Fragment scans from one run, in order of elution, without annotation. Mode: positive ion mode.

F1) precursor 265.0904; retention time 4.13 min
mz[95.0551]=7
mz[97.9615]=21
mz[109.9619]=32
mz[110.9665]=8
mz[124.9752]=9
mz[127.9752]=21
mz[130.9756]=30
mz[133.9857]=6
mz[142.9866]=20
mz[143.9906]=6
mz[145.0043]=18
mz[145.9894]=39
mz[148.9874]=16
mz[161.0000]=17
mz[163.0153]=8
mz[164.0014]=15
mz[167.0012]=10
mz[170.9854]=19
mz[188.9982]=21
mz[207.0093]=25
mz[263.0424]=17
mz[265.0898]=100

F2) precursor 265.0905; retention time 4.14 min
mz[95.0547]=8
mz[97.9620]=13
mz[109.9629]=42
mz[124.9767]=11
mz[127.9749]=27
mz[130.9777]=12
mz[145.0039]=16
mz[145.9881]=33
mz[148.9897]=9
mz[160.9924]=9
mz[164.0012]=17
mz[165.0811]=10
mz[170.9867]=12
mz[179.0955]=14
mz[181.1136]=9
mz[188.9976]=24
mz[195.1300]=14
mz[207.0102]=24
mz[222.1185]=12
mz[263.0424]=8
mz[263.0846]=13
mz[265.0905]=100

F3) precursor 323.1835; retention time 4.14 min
mz[81.0368]=3
mz[95.0539]=3
mz[109.9632]=3
mz[137.9904]=15
mz[138.9940]=2
mz[155.0190]=100
mz[156.0232]=6
mz[164.0845]=3
mz[188.9964]=3
mz[260.1385]=11
mz[261.1427]=2
mz[278.1472]=3
mz[284.2572]=3
mz[286.1573]=2
mz[295.1567]=4
mz[296.1552]=3
mz[305.2104]=2
mz[306.1573]=7
mz[307.1576]=3
mz[313.1669]=7
mz[314.1755]=3
mz[323.1834]=38

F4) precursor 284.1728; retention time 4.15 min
mz[68.9996]=6
mz[81.0376]=4
mz[85.0693]=3
mz[88.0071]=5
mz[93.0375]=3
mz[95.0539]=14
mz[97.9933]=3
mz[98.9774]=13
mz[109.0742]=5
mz[113.0313]=100
mz[114.0349]=6
mz[116.0054]=3
mz[142.9744]=4
mz[153.1112]=2
mz[179.0009]=3
mz[180.1294]=2
mz[186.1647]=25
mz[187.1687]=5
mz[275.0644]=3

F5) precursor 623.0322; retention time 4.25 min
mz[269.9238]=5
mz[289.9306]=7
mz[290.9174]=4
mz[329.9497]=6
mz[331.9437]=10
mz[351.9513]=10
mz[353.9464]=5
mz[393.9629]=23
mz[395.9604]=4
mz[413.9702]=13
mz[415.9654]=12
mz[455.9828]=19
mz[457.9789]=6
mz[475.9886]=22
mz[477.9846]=36
mz[540.0035]=95
mz[541.0058]=10
mz[558.0151]=32
mz[623.0315]=100

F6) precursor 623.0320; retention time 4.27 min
mz[289.9292]=6
mz[290.9143]=4
mz[291.9268]=4
mz[331.9433]=12
mz[351.9504]=8
mz[353.9483]=4
mz[393.9634]=24
mz[395.9587]=4
mz[413.9707]=14
mz[415.9658]=12
mz[455.9820]=16
mz[457.9795]=5
mz[475.9898]=21
mz[477.9849]=36
mz[540.0040]=99
mz[541.0054]=10
mz[558.0157]=33
mz[623.0314]=100

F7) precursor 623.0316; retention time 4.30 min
mz[269.9219]=4
mz[289.9298]=7
mz[290.9153]=5
mz[291.9267]=5
mz[331.9440]=11
mz[351.9517]=9
mz[353.9476]=4
mz[393.9630]=21
mz[395.9596]=4
mz[413.9699]=13
mz[415.9666]=15
mz[455.9818]=18
mz[457.9767]=6
mz[475.9897]=21
mz[477.9859]=37
mz[478.9814]=4
mz[540.0035]=98
mz[541.0061]=11
mz[558.0155]=31
mz[623.0315]=100

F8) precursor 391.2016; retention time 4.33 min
mz[84.0482]=2
mz[95.0527]=2
mz[113.0315]=5
mz[130.0384]=4
mz[130.9781]=4
mz[136.0472]=3
mz[145.0776]=2
mz[147.0917]=2
mz[197.1134]=4
mz[274.1171]=3
mz[274.1534]=2
mz[282.1712]=2
mz[327.1841]=4
mz[373.1731]=5
mz[389.2122]=100
mz[391.2025]=24

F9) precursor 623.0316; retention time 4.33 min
mz[269.9227]=4
mz[289.9321]=7
mz[290.9150]=4
mz[299.2467]=5
mz[329.9489]=5
mz[331.9431]=11
mz[351.9507]=7
mz[373.9577]=4
mz[393.9634]=22
mz[413.9698]=13
mz[415.9647]=11
mz[455.9818]=19
mz[457.9784]=7
mz[475.9900]=21
mz[477.9853]=38
mz[540.0031]=100
mz[541.0067]=9
mz[558.0147]=30
mz[623.0318]=99

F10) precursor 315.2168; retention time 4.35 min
mz[67.0193]=5
mz[73.9889]=18
mz[81.0365]=10
mz[83.0523]=11
mz[85.0688]=7
mz[87.0232]=44
mz[88.0076]=19
mz[95.0546]=31
mz[97.9936]=7
mz[98.9769]=10
mz[107.0560]=5
mz[109.0718]=30
mz[116.0062]=33
mz[121.0739]=6
mz[123.0891]=9
mz[133.0349]=100
mz[134.0378]=6
mz[135.0908]=11
mz[165.1412]=7
mz[200.1822]=81
mz[201.1850]=9
mz[298.1882]=8

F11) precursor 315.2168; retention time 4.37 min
mz[73.9893]=13
mz[81.0373]=14
mz[83.0517]=11
mz[87.0235]=48
mz[88.0073]=26
mz[95.0547]=30
mz[109.0724]=37
mz[116.0061]=31
mz[121.0735]=11
mz[123.0892]=11
mz[133.0347]=100
mz[135.0905]=12
mz[167.0388]=16
mz[168.0412]=24
mz[183.1539]=10
mz[185.0502]=29
mz[186.0534]=33
mz[200.1815]=82
mz[213.0474]=9
mz[214.0521]=11
mz[267.1174]=28
mz[295.0472]=11

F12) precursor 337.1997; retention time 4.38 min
mz[97.9883]=3
mz[130.9741]=5
mz[137.9912]=9
mz[145.0792]=5
mz[146.0366]=4
mz[148.9877]=5
mz[155.0193]=47
mz[156.0249]=5
mz[169.0775]=5
mz[188.0480]=9
mz[207.0107]=3
mz[227.0528]=7
mz[248.1823]=4
mz[274.1532]=6
mz[289.1115]=4
mz[300.1777]=4
mz[309.1729]=6
mz[317.1997]=8
mz[327.1849]=5
mz[335.1703]=8
mz[335.2095]=100
mz[337.1996]=30

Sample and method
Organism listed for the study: Skin microbe isolates
Instrument: impact HD
Study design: Bacterial and fungal isolates from healthy human skin were grown in TSB and their culture extracts profiled by LC-MS/MS. The dataset is a metabolomic resource of individual isolates, with internal QC runs and no designed comparison groups.
Extract: SPE HLB, 100% MeOH elution
Material: culture extract of skin isolate
Medium: TSB
Setting: human skin isolate
Study: Human Skin Microbiome Isolates
MassIVE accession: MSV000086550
